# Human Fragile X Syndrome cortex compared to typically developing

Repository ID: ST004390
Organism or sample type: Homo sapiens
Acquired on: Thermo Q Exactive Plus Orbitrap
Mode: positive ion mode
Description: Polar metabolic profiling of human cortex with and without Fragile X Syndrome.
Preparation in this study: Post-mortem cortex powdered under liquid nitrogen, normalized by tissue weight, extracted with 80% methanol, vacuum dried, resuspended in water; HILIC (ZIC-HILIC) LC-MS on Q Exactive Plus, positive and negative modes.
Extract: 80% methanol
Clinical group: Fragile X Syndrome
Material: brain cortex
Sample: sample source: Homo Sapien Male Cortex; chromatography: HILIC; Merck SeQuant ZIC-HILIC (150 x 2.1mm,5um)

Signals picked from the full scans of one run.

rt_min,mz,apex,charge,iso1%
4.09,162.058,9.3e4,-,-
4.09,246.134,9.0e4,-,-
4.09,215.094,7.2e4,-,-
4.09,235.075,7.0e4,-,-
4.09,323.105,3.3e4,-,-
4.12,241.116,1.2e5,-,-
4.12,109.076,9.8e4,-,-
4.12,301.077,7.1e4,-,-
4.12,479.191,6.9e4,-,-
4.12,156.138,6.8e4,-,-
4.12,191.085,6.3e4,-,-
4.12,121.029,6.1e4,-,-
4.12,290.171,6.1e4,-,-
4.12,414.234,3.8e4,-,-
4.12,100.040,3.8e4,-,-
4.14,269.101,1.1e5,-,-
4.14,264.144,1.0e5,-,-
4.14,178.115,8.0e4,-,-
4.14,145.134,5.6e4,-,-
4.14,166.098,5.4e4,-,-
4.14,257.149,4.4e4,-,-
4.16,258.110,3.3e5,-,-
4.16,240.086,1.8e5,-,-
4.16,74.072,1.4e5,-,-
4.16,316.161,7.8e4,-,-
4.16,354.140,6.9e4,-,-
4.16,165.139,6.6e4,-,-
4.16,82.066,6.3e4,-,-
4.16,222.116,6.1e4,-,-
4.16,130.123,5.7e4,-,-
4.16,139.126,4.6e4,-,-
4.16,183.082,4.6e4,-,-
4.16,226.180,4.5e4,-,-
4.16,276.180,4.3e4,-,-
4.19,125.071,5.5e5,-,-
4.19,289.033,4.4e5,1,17
4.19,187.108,3.9e5,-,-
4.19,236.091,3.5e5,1,15
4.19,295.069,1.4e5,-,-
4.19,138.043,1.3e5,-,-
